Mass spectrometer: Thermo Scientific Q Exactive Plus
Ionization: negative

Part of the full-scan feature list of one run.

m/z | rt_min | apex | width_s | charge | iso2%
485.1509 | 1.27 | 5.2e5 | 3 | - | -
575.1824 | 1.27 | 5.2e5 | 2 | - | -
711.2198 | 1.27 | 5.1e5 | 3 | 1 | -
323.0981 | 1.27 | 5.0e5 | 4 | 1 | -
139.0512 | 1.27 | 4.8e5 | 3 | - | -
349.1614 | 1.27 | 4.7e5 | 3 | - | -
391.0991 | 1.27 | 4.7e5 | 2 | - | -
319.1145 | 1.27 | 4.4e5 | 3 | - | -
185.0930 | 1.27 | 4.3e5 | 4 | - | -
114.0558 | 1.27 | 4.3e5 | 3 | - | -
343.1243 | 1.27 | 4.2e5 | 3 | - | -
713.2351 | 1.27 | 4.2e5 | 3 | - | -
130.0508 | 1.27 | 4.2e5 | 4 | - | -
231.0986 | 1.27 | 4.1e5 | 3 | - | -
779.2687 | 1.27 | 4.1e5 | 2 | - | -
855.3112 | 1.27 | 4.1e5 | 3 | 1 | -
829.3063 | 1.27 | 4.1e5 | 3 | - | -
292.1037 | 1.27 | 4.1e5 | 3 | - | -
667.2291 | 1.27 | 4.1e5 | 3 | 1 | -
204.0874 | 1.27 | 3.9e5 | 3 | - | -
200.0563 | 1.27 | 3.9e5 | 3 | - | -
228.0988 | 1.27 | 3.9e5 | 3 | - | -
737.2356 | 1.27 | 3.9e5 | 2 | 1 | -
132.0665 | 1.27 | 3.8e5 | 3 | - | -
875.3383 | 1.27 | 3.8e5 | 3 | 1 | -
187.1088 | 1.27 | 3.8e5 | 4 | - | -
158.0457 | 1.27 | 3.7e5 | 3 | - | -
321.0827 | 1.27 | 3.7e5 | 3 | - | -
991.3733 | 1.27 | 3.6e5 | 3 | - | -
315.0945 | 1.27 | 3.6e5 | 3 | - | -
287.0521 | 1.27 | 3.5e5 | 3 | - | -
108.0202 | 1.27 | 3.5e5 | 2 | - | -
505.1774 | 1.27 | 3.4e5 | 3 | - | -
304.0674 | 1.27 | 3.4e5 | 2 | - | -
216.0988 | 1.27 | 3.3e5 | 2 | - | -
192.0335 | 1.27 | 3.3e5 | 2 | - | -
281.0878 | 1.27 | 3.3e5 | 3 | - | -
201.0880 | 1.27 | 3.3e5 | 3 | - | -
204.0513 | 1.27 | 3.2e5 | 3 | - | -
218.0667 | 1.27 | 3.1e5 | 3 | - | -
355.0879 | 1.27 | 3.0e5 | 3 | - | -
260.0777 | 1.27 | 3.0e5 | 3 | - | -
143.0349 | 1.27 | 3.0e5 | 3 | - | -
173.0090 | 1.27 | 2.9e5 | 4 | - | -
180.0336 | 1.27 | 2.9e5 | 2 | - | -
233.0666 | 1.27 | 2.8e5 | 3 | - | -
809.2796 | 1.27 | 2.8e5 | 3 | 1 | -
325.1137 | 1.27 | 2.8e5 | 3 | - | -
184.0727 | 1.27 | 2.8e5 | 3 | - | -
206.9967 | 1.27 | 2.8e5 | 2 | - | -
249.0613 | 1.27 | 2.8e5 | 3 | - | -
827.2906 | 1.27 | 2.7e5 | 2 | 1 | -
275.0884 | 1.27 | 2.7e5 | 3 | - | -
133.0436 | 1.27 | 2.7e5 | 3 | - | -
873.3223 | 1.27 | 2.7e5 | 4 | - | -
201.1244 | 1.27 | 2.7e5 | 4 | - | -
341.1086 | 1.27 | 2.7e5 | 3 | - | -
245.0778 | 1.27 | 2.6e5 | 5 | - | -
761.2673 | 1.27 | 2.6e5 | 3 | - | -
219.0509 | 1.27 | 2.6e5 | 3 | - | -
125.0355 | 1.27 | 2.6e5 | 4 | - | -
288.1087 | 1.27 | 2.5e5 | 4 | - | -
116.0351 | 1.27 | 2.5e5 | 4 | - | -
288.0359 | 1.27 | 2.5e5 | 3 | - | -
202.0357 | 1.27 | 2.5e5 | 3 | - | -
187.0611 | 1.27 | 2.5e5 | 3 | - | -
665.2142 | 1.27 | 2.5e5 | 4 | 1 | -
294.1195 | 1.27 | 2.5e5 | 2 | - | -
325.0773 | 1.27 | 2.5e5 | 3 | - | -
487.1668 | 1.27 | 2.5e5 | 3 | - | -
387.1508 | 1.27 | 2.4e5 | 2 | - | -
301.1040 | 1.27 | 2.4e5 | 3 | - | -
190.0179 | 1.27 | 2.4e5 | 3 | - | -
1153.4093 | 1.27 | 2.3e5 | 3 | 1 | -
221.0665 | 1.27 | 2.3e5 | 3 | - | -
217.0828 | 1.27 | 2.3e5 | 3 | - | -
311.0985 | 1.27 | 2.3e5 | 3 | - | -
395.1191 | 1.27 | 2.3e5 | 2 | - | -
163.0247 | 1.27 | 2.2e5 | 4 | - | -
314.1358 | 1.27 | 2.2e5 | 2 | - | -
92.0253 | 1.27 | 2.2e5 | 2 | - | -
188.0928 | 1.27 | 2.2e5 | 8 | - | -
418.1461 | 1.27 | 2.2e5 | 2 | - | -
503.1615 | 1.27 | 2.2e5 | 3 | - | -
242.1146 | 1.27 | 2.1e5 | 2 | - | -
755.2668 | 1.27 | 2.1e5 | 2 | - | -
989.3570 | 1.27 | 2.1e5 | 2 | 1 | -
206.0492 | 1.27 | 2.0e5 | 2 | - | -
94.0297 | 1.27 | 2.0e5 | 3 | - | -
459.1354 | 1.27 | 2.0e5 | 3 | - | -
318.1306 | 1.27 | 1.9e5 | 2 | - | -
1017.3517 | 1.27 | 1.9e5 | 2 | - | -
277.0927 | 1.27 | 1.9e5 | 3 | - | -
1035.3635 | 1.27 | 1.9e5 | 3 | - | -
363.1409 | 1.27 | 1.9e5 | 2 | - | -
647.2027 | 1.27 | 1.8e5 | 2 | - | -
397.1348 | 1.27 | 1.8e5 | 3 | - | -
819.2911 | 1.27 | 1.8e5 | 3 | - | -
577.1981 | 1.27 | 1.8e5 | 2 | - | -
445.1559 | 1.27 | 1.8e5 | 3 | - | -
